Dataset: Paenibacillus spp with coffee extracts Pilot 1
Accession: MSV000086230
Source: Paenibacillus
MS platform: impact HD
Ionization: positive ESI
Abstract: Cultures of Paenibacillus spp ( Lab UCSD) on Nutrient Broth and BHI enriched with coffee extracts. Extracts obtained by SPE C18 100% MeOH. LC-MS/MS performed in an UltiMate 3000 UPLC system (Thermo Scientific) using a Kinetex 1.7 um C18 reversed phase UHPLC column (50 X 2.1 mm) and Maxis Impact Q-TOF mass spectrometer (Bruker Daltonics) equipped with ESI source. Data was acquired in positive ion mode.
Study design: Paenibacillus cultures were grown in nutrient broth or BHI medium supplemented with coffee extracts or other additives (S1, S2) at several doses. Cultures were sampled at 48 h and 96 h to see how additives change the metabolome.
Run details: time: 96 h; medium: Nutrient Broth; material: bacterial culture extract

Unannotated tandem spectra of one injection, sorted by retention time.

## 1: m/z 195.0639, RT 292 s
138.035 100
195.064 27
110.036 22
123.010 15
83.020 7
139.037 5
109.005 5

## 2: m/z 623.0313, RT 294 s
540.003 100
623.032 78
477.984 43
558.015 31
393.962 26
475.990 21
455.981 20
413.969 17
415.965 14
331.942 13

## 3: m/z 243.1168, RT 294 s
98.938 100
116.952 54
134.965 27
120.049 13
152.978 10
154.046 9
98.022 9
70.022 5
243.118 5
172.086 4

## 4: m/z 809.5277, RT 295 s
809.527 100
737.506 8
738.510 3
739.508 1
807.429 1
131.037 1
807.945 1

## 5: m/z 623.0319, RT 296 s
540.003 100
623.032 81
477.984 40
558.015 37
393.962 24
475.988 23
455.982 20
413.970 13
415.965 12
331.941 11

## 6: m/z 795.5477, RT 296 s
795.548 100
793.493 1

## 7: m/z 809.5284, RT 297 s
809.526 100
737.504 8
738.508 2
739.511 1
807.508 1

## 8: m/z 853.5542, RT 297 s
853.554 100
795.548 2
796.547 1

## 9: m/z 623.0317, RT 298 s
540.004 100
623.031 81
477.984 43
558.014 37
393.962 23
455.982 22
475.989 21
621.381 19
413.970 17
415.965 13

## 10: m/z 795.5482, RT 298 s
795.548 100
793.497 1

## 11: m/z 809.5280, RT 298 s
809.526 100
737.505 7
738.509 3
807.509 2
739.512 1
807.949 1
807.449 1

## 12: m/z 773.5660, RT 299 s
117.057 100
175.107 77
233.154 24
771.448 22
115.042 19
118.061 12
99.043 12
176.110 9
771.935 8
157.093 8

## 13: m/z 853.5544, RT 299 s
853.554 100
795.547 5
796.555 2
797.555 1
851.566 1
851.521 1
117.023 1
851.963 1
851.477 1

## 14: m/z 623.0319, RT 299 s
540.004 100
623.031 77
477.985 37
558.015 35
393.962 26
475.989 25
455.982 21
413.970 15
621.383 13
415.965 13

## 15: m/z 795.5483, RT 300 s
795.548 100
793.496 2

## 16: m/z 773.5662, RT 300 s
117.057 100
175.107 62
771.450 48
771.939 20
233.155 19
115.041 15
157.093 12
99.043 7
118.062 6
770.472 6

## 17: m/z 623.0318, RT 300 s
540.003 100
623.031 81
477.984 40
558.014 33
393.961 26
475.989 25
621.416 22
455.981 21
413.968 16
415.966 14

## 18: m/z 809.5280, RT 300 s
809.526 100
807.511 35
737.503 6
807.450 5
735.490 4
807.946 3
738.503 2
736.497 2
806.440 1
727.421 1

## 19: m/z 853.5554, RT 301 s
853.555 100
795.548 15
851.538 11
796.553 5
851.976 2
771.447 2
797.549 1
117.022 1
772.452 1
849.529 1

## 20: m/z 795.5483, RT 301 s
795.548 100
793.497 2

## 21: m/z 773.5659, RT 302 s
117.057 100
771.448 89
175.107 62
771.943 30
233.156 25
115.041 19
157.095 13
176.110 13
99.042 13
770.426 11

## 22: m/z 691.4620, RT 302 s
691.462 100
687.925 4
688.431 2
689.867 2
651.414 2
689.370 2
649.414 1
651.916 1
658.419 1
658.907 1

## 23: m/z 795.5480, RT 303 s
795.548 100
793.527 8
793.954 1

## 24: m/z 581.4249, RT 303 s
157.095 100
115.041 48
578.387 38
99.043 32
548.337 28
548.837 17
158.099 13
117.057 12
577.858 12
175.106 10

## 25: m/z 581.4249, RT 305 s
157.093 100
115.040 44
99.043 33
577.859 21
578.375 20
541.340 19
158.098 16
117.058 16
548.341 14
81.030 12

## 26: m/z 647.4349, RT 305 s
647.434 100
625.388 6
643.899 4
644.398 3
626.391 2
295.134 2
607.383 2
603.408 2
133.055 2
614.384 1

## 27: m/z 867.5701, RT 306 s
867.570 100
795.547 4
796.550 2
131.039 1
865.552 1

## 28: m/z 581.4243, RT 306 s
157.094 100
115.041 54
99.043 41
541.340 33
578.361 32
117.058 17
541.844 17
577.859 13
548.348 10
158.097 9

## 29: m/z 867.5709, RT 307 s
867.571 100
795.546 5
796.554 1
131.038 1
797.554 1

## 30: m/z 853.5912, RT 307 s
853.591 100
851.548 1

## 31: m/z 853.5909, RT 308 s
853.591 100

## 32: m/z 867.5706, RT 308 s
867.570 100
795.548 4
796.552 2
865.554 1
797.551 1

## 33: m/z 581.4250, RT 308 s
157.095 100
540.833 67
115.041 67
133.054 66
89.021 65
541.342 61
577.866 54
578.368 53
177.086 51
540.334 46

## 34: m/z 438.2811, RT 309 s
438.280 100
435.775 1
320.242 1
435.273 1
347.160 1

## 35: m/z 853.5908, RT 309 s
853.591 100
851.542 1

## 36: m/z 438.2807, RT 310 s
438.281 100
435.774 1
435.273 1

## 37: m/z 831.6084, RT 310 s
117.057 100
175.107 57
233.155 24
829.494 24
115.041 11
99.044 9
176.111 9
157.094 7
291.201 6
59.006 5

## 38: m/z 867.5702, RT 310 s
867.570 100
865.556 12
795.547 4
796.547 2
864.044 1
797.554 1
745.789 1
864.558 1
716.106 1
131.039 1

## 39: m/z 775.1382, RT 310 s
775.137 100
745.786 23
745.452 19
133.055 17
746.120 14
731.112 13
166.062 11
177.086 10
771.440 10
746.454 9

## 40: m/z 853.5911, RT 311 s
853.591 100
851.539 2

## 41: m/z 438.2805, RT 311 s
438.280 100
435.277 1
435.771 1

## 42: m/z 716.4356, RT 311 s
716.435 100
686.747 17
687.082 15
133.054 11
687.418 10
89.021 7
177.086 6
672.404 5
144.046 5
166.063 4

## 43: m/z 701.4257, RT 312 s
701.424 100
672.406 16
672.072 15
672.741 9
133.055 8
177.086 6
166.063 6
144.047 5
89.021 4
657.397 4

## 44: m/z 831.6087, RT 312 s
117.057 100
175.107 53
829.497 34
115.041 16
157.093 16
233.154 15
99.042 11
176.111 10
749.506 10
133.056 5

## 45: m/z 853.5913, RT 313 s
853.590 100
851.546 2

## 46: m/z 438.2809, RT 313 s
438.280 100
435.271 1
203.095 1

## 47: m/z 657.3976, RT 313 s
657.397 100
628.380 12
628.043 10
133.054 9
157.094 7
144.047 6
89.022 6
628.716 5
177.086 5
614.391 4

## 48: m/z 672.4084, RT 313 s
672.408 100
643.052 10
642.720 10
643.390 8
133.056 6
177.086 5
89.021 4
166.062 4
144.046 3
628.381 3

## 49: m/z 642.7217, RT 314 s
642.721 100
613.703 9
133.054 9
157.095 8
613.371 8
177.086 6
639.374 6
144.047 5
89.020 5
639.884 5

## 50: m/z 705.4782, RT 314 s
705.478 100
702.090 6
702.430 6
701.757 5
701.939 4
683.430 2
702.763 2
687.086 1
703.379 1
665.427 1

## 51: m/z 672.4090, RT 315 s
672.408 100
642.722 12
643.058 12
133.054 7
643.391 6
177.086 6
166.063 5
89.021 5
635.401 4
144.047 4

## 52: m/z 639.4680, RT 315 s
636.406 100
157.094 79
636.907 65
115.041 50
613.700 42
635.903 35
99.043 34
133.054 28
637.420 27
613.367 24

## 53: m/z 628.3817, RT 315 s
628.382 100
133.055 10
599.023 6
599.372 6
598.694 4
89.021 4
592.883 4
592.375 4
177.085 4
144.047 4

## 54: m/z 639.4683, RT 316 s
157.094 100
636.404 69
635.898 51
99.043 41
115.041 38
636.905 26
117.057 17
637.411 17
613.370 15
158.097 13

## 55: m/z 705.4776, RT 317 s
705.478 100
683.432 9
701.945 6
702.442 6
684.438 3
701.758 2
295.134 2
702.096 2
665.924 1
685.440 1

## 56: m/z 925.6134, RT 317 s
925.613 100
853.588 4
854.601 1
131.039 1
923.608 1
855.593 1

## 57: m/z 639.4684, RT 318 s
157.094 100
636.404 58
635.901 57
115.041 35
99.044 30
133.055 26
89.021 25
636.907 25
117.057 14
158.097 14

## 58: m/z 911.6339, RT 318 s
911.633 100
909.570 1

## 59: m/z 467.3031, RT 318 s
467.302 100
117.058 1
222.945 1

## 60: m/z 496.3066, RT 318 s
496.306 100
467.304 9
467.802 6
117.020 2
468.309 1
264.935 1
195.063 1
429.245 1
262.960 1
186.970 1

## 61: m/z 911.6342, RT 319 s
911.633 100
909.581 1

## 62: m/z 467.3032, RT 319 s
467.302 100
466.274 1
466.785 1

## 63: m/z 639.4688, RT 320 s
157.094 100
636.401 82
635.902 71
606.383 45
636.909 41
89.021 34
133.055 27
99.043 27
177.088 25
117.058 25

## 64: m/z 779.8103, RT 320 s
779.808 100
750.458 25
750.125 22
750.794 20
777.446 15
133.054 14
735.447 12
735.786 12
777.945 11
721.105 10

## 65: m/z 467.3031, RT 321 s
467.303 100
466.277 1

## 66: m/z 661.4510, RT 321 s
661.451 100
659.434 7
133.054 3
177.086 2
89.021 2
657.918 2
658.420 2
144.047 2
619.404 1
633.052 1

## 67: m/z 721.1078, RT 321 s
721.107 100
691.754 19
691.421 19
692.088 12
133.054 10
719.492 7
177.087 6
144.047 5
676.744 5
692.423 5

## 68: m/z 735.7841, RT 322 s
735.782 100
706.430 24
706.098 22
706.764 15
133.055 10
691.756 9
691.419 9
733.415 8
707.099 8
177.086 8

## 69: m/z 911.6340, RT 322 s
911.633 100
909.587 1

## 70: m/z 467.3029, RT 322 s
467.303 100
466.286 1
466.792 1

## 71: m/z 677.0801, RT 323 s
677.080 100
647.728 15
647.393 14
648.061 8
133.055 7
177.086 5
89.021 4
144.047 4
166.063 4
633.052 3

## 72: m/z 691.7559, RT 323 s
691.755 100
662.403 17
662.069 16
662.737 9
133.054 9
647.396 6
177.086 5
166.063 5
89.021 5
689.391 5

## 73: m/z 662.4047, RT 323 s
662.404 100
659.436 19
633.052 14
632.718 14
660.437 10
633.387 8
133.054 7
177.086 6
89.021 5
144.046 5

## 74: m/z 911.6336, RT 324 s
911.633 100
909.613 3
133.054 1

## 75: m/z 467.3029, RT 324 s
467.302 100
222.947 1

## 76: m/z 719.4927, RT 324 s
719.493 100
716.459 3
716.962 3
691.420 1
691.753 1
717.463 1
662.069 1
677.439 1
662.404 1
133.054 1

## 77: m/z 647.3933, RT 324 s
647.392 100
618.040 10
618.377 9
133.054 9
618.710 5
89.020 5
144.047 4
166.062 4
177.086 4
645.370 4

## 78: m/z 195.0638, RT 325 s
138.035 100
195.064 26
110.037 24
123.009 17
83.021 7
109.004 5
139.037 3

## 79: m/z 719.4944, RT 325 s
719.494 100
716.459 1
677.444 1
716.964 1

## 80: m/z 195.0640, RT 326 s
138.035 100
195.064 27
110.036 26
123.010 15
83.020 7
109.004 5

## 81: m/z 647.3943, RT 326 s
647.393 100
618.373 11
618.042 10
133.054 9
643.914 6
89.020 6
618.711 6
177.086 5
144.047 5
166.061 4

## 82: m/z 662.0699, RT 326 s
662.069 100
660.390 25
659.434 21
632.717 17
660.146 14
633.053 14
659.896 10
133.054 8
633.386 8
620.392 6

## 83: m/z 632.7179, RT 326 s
632.717 100
629.411 13
133.055 10
603.699 9
603.369 9
604.032 6
177.086 6
166.063 5
89.021 5
144.047 5

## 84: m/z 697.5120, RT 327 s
157.094 100
694.446 78
694.950 58
695.443 47
695.940 41
115.041 35
99.044 33
693.924 24
117.057 18
158.097 9

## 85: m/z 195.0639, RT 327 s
138.035 100
195.064 26
110.036 25
123.010 17
83.021 7
139.040 5
109.004 4
154.045 4

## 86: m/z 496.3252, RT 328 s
496.325 100
495.298 1
495.803 1

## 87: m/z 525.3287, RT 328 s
525.329 100
496.324 12
496.823 5
497.327 2
117.021 1
489.314 1
371.195 1
194.065 1
488.303 1
523.327 1

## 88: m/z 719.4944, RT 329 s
719.494 100
677.446 1

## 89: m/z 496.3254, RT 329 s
496.325 100
117.058 1

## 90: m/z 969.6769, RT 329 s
969.676 100
967.624 1

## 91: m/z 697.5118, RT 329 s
157.094 100
695.439 84
694.444 65
695.941 51
115.041 38
99.043 37
694.951 36
693.934 21
158.097 15
117.057 11

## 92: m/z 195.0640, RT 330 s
138.035 100
195.064 24
110.036 24
123.010 13
83.019 5
139.037 3

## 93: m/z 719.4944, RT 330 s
719.494 100
677.448 1
717.464 1

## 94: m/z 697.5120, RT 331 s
695.444 100
157.094 100
133.054 97
694.444 86
695.941 76
693.942 66
89.021 52
177.087 47
694.952 44
144.047 43

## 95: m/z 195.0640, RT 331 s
138.035 100
110.036 24
195.065 23
123.010 13
83.020 7
109.005 4
139.037 3

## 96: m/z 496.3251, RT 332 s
496.325 100
495.301 1
495.803 1

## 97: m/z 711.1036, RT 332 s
711.102 100
681.751 14
681.419 14
682.087 9
133.054 7
708.449 6
682.421 4
89.021 4
708.952 4
166.063 4

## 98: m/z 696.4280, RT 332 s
696.427 100
693.441 13
666.740 12
667.073 11
693.945 10
667.409 7
694.445 6
133.054 6
177.086 4
667.745 3

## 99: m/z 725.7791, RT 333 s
725.779 100
723.469 42
723.970 32
696.427 20
696.091 18
696.763 13
722.447 13
722.946 12
681.418 10
133.054 9

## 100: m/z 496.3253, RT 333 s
496.325 100
441.211 1
